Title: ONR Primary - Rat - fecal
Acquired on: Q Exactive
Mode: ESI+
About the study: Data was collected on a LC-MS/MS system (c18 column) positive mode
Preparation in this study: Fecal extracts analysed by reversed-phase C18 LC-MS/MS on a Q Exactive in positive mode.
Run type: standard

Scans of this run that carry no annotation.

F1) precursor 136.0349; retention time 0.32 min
picco 122.0193 int. 10000 | picco 113.0190 int. 4011 | picco 136.0349 int. 2920 | picco 117.9593 int. 1921 | picco 76.9333 int. 1896 | picco 84.9598 int. 1707 | picco 99.0033 int. 1014 | picco 94.9436 int. 974 | picco 90.9479 int. 923 | picco 97.0076 int. 902 | picco 72.9376 int. 717 | picco 75.9357 int. 710 | picco 121.9664 int. 646 | picco 70.9421 int. 326 | picco 55.9350 int. 303 | picco 91.0545 int. 293 | picco 62.9296 int. 289 | picco 111.9686 int. 261

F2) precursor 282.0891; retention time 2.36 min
picco 206.0392 int. 10000 | picco 124.0871 int. 6421 | picco 158.0070 int. 4753 | picco 108.0445 int. 3674 | picco 282.0902 int. 3569 | picco 207.0430 int. 2373 | picco 125.0908 int. 1847 | picco 205.0473 int. 1234 | picco 159.0108 int. 928 | picco 109.0479 int. 900 | picco 213.1138 int. 784 | picco 68.0499 int. 674 | picco 204.0438 int. 644 | picco 122.0715 int. 541 | picco 157.0147 int. 484 | picco 92.0497 int. 479 | picco 214.1162 int. 297 | picco 176.0175 int. 259

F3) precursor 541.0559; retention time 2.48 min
picco 156.0115 int. 10000 | picco 271.0313 int. 5337 | picco 108.0444 int. 1664 | picco 281.7158 int. 451 | picco 70.9265 int. 350

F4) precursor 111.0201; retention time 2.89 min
picco 87.0041 int. 10000 | picco 70.9421 int. 4497 | picco 88.0044 int. 2090 | picco 97.0096 int. 1604 | picco 88.9526 int. 1547 | picco 70.9583 int. 1526 | picco 96.0094 int. 1075 | picco 77.9990 int. 444 | picco 89.0022 int. 337 | picco 88.9685 int. 326 | picco 90.9478 int. 299 | picco 70.0655 int. 289 | picco 104.0038 int. 284 | picco 90.9272 int. 253

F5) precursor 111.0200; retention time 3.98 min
picco 87.0041 int. 10000 | picco 88.0043 int. 6436 | picco 97.0097 int. 3345 | picco 70.9421 int. 2175 | picco 96.0095 int. 1272 | picco 70.9582 int. 1183 | picco 77.9990 int. 938 | picco 88.9526 int. 908 | picco 89.0020 int. 775 | picco 98.0073 int. 414 | picco 88.9687 int. 333 | picco 90.9477 int. 285

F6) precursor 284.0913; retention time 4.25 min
picco 284.0914 int. 10000 | picco 228.1016 int. 407 | picco 80.9482 int. 332 | picco 217.1674 int. 269 | picco 119.0621 int. 263 | picco 232.0922 int. 246 | picco 90.1094 int. 230 | picco 50.0598 int. 209

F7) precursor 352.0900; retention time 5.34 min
picco 334.1058 int. 10000 | picco 346.1960 int. 1984 | picco 323.8797 int. 1929 | picco 185.9607 int. 1698 | picco 163.8676 int. 1656

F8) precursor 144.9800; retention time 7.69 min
picco 121.9662 int. 10000 | picco 62.9295 int. 1731 | picco 103.9556 int. 1292 | picco 144.9822 int. 505

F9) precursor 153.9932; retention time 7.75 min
picco 112.9668 int. 10000 | picco 71.9405 int. 9839 | picco 89.0020 int. 6777 | picco 98.0074 int. 4045 | picco 113.9638 int. 3928 | picco 130.9774 int. 3691 | picco 72.9373 int. 2036 | picco 114.0913 int. 1694 | picco 90.0009 int. 1609 | picco 90.9478 int. 1438 | picco 131.9745 int. 1360 | picco 89.9509 int. 1241 | picco 101.0112 int. 1158 | picco 70.9581 int. 595 | picco 99.0060 int. 505 | picco 135.9700 int. 409 | picco 100.0142 int. 336 | picco 79.9966 int. 327

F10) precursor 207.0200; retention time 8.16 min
picco 115.9641 int. 10000 | picco 133.9746 int. 3357 | picco 184.0015 int. 1194 | picco 165.9911 int. 752 | picco 116.9724 int. 406 | picco 156.9910 int. 378

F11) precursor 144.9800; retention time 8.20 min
picco 121.9661 int. 10000 | picco 62.9294 int. 1808 | picco 103.9555 int. 1378 | picco 144.9821 int. 443

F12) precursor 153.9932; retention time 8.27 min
picco 89.0020 int. 10000 | picco 71.9405 int. 9147 | picco 112.9667 int. 7584 | picco 98.0073 int. 5468 | picco 113.9637 int. 4714 | picco 90.0007 int. 3042 | picco 101.0111 int. 2882 | picco 72.9375 int. 2660 | picco 117.9596 int. 2658 | picco 130.9773 int. 2483 | picco 131.9742 int. 1820 | picco 114.0916 int. 1075 | picco 112.0182 int. 992 | picco 140.9758 int. 980 | picco 90.9477 int. 715 | picco 79.9969 int. 658 | picco 135.9699 int. 609 | picco 99.0062 int. 592

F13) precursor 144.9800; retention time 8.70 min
picco 121.9661 int. 10000 | picco 62.9294 int. 2007 | picco 103.9555 int. 1616 | picco 144.9821 int. 448

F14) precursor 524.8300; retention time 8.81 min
picco 184.8891 int. 10000 | picco 252.8765 int. 5933 | picco 320.8640 int. 3501 | picco 104.1140 int. 739 | picco 185.8878 int. 734 | picco 378.0749 int. 718 | picco 292.7622 int. 696 | picco 359.7863 int. 665 | picco 351.6768 int. 620 | picco 171.1977 int. 582 | picco 142.8736 int. 569 | picco 119.9318 int. 545

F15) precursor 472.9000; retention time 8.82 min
picco 64.9778 int. 10000 | picco 200.9525 int. 7280 | picco 184.8893 int. 2295 | picco 245.1330 int. 585 | picco 90.9767 int. 582 | picco 261.2782 int. 560 | picco 86.9900 int. 529 | picco 152.8986 int. 521 | picco 267.0930 int. 521

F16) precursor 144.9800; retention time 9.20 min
picco 121.9661 int. 10000 | picco 62.9294 int. 1798 | picco 103.9555 int. 1329 | picco 144.9821 int. 477

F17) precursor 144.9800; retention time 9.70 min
picco 121.9661 int. 10000 | picco 62.9294 int. 1826 | picco 103.9555 int. 1304 | picco 144.9821 int. 588

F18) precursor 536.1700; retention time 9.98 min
picco 299.0612 int. 10000 | picco 167.0554 int. 4150 | picco 91.0574 int. 2625 | picco 149.0448 int. 1591 | picco 300.0626 int. 1287 | picco 344.9791 int. 1281 | picco 195.9712 int. 1270 | picco 239.0944 int. 1247 | picco 263.9584 int. 1169 | picco 281.0518 int. 1030 | picco 73.0475 int. 873 | picco 283.0313 int. 736 | picco 331.9483 int. 690 | picco 415.0385 int. 620 | picco 225.0437 int. 603 | picco 359.0288 int. 383 | picco 223.0641 int. 315 | picco 221.0857 int. 266

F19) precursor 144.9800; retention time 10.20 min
picco 121.9661 int. 10000 | picco 62.9294 int. 1857 | picco 103.9555 int. 1357 | picco 144.9821 int. 522

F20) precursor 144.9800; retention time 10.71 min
picco 121.9661 int. 10000 | picco 62.9294 int. 1949 | picco 103.9555 int. 1643 | picco 144.9821 int. 433

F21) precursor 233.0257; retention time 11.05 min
picco 104.0083 int. 10000 | picco 87.9773 int. 5347 | picco 147.0137 int. 2510 | picco 170.2164 int. 644 | picco 114.1210 int. 600

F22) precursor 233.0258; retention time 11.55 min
picco 104.0082 int. 10000 | picco 87.9771 int. 4348 | picco 147.0140 int. 2057 | picco 187.8826 int. 1196 | picco 105.0036 int. 1137 | picco 174.1277 int. 750 | picco 210.8988 int. 729 | picco 116.1576 int. 513 | picco 69.0511 int. 463 | picco 83.9608 int. 462 | picco 68.0174 int. 445

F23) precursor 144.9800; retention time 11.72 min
picco 121.9661 int. 10000 | picco 103.9555 int. 2336 | picco 62.9294 int. 2081 | picco 144.9821 int. 366

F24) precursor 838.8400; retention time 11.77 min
picco 226.9516 int. 10000 | picco 158.9641 int. 5518 | picco 90.9767 int. 4231 | picco 362.9266 int. 1547 | picco 430.9146 int. 724 | picco 294.9398 int. 337

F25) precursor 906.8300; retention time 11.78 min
picco 226.9516 int. 10000 | picco 158.9641 int. 5127 | picco 90.9766 int. 3911 | picco 362.9268 int. 1696 | picco 430.9132 int. 932 | picco 294.9380 int. 504

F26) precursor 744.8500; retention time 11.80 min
picco 200.9523 int. 10000 | picco 64.9778 int. 4839 | picco 336.9271 int. 2296 | picco 90.9768 int. 571 | picco 404.9147 int. 514 | picco 226.9514 int. 450 | picco 158.9642 int. 324

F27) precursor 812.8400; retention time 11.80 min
picco 200.9523 int. 10000 | picco 64.9778 int. 4680 | picco 336.9280 int. 2178 | picco 90.9767 int. 790 | picco 226.9516 int. 408 | picco 158.9640 int. 392 | picco 404.9152 int. 386 | picco 189.2244 int. 218 | picco 84.0942 int. 201

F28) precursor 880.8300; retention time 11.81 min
picco 200.9523 int. 10000 | picco 64.9777 int. 4653 | picco 336.9267 int. 1990 | picco 90.9768 int. 1959 | picco 226.9506 int. 1180 | picco 158.9635 int. 538 | picco 84.0304 int. 476 | picco 472.9035 int. 445 | picco 404.9104 int. 414 | picco 770.7758 int. 370 | picco 97.9891 int. 347 | picco 263.8892 int. 343 | picco 68.8859 int. 289 | picco 72.0768 int. 283
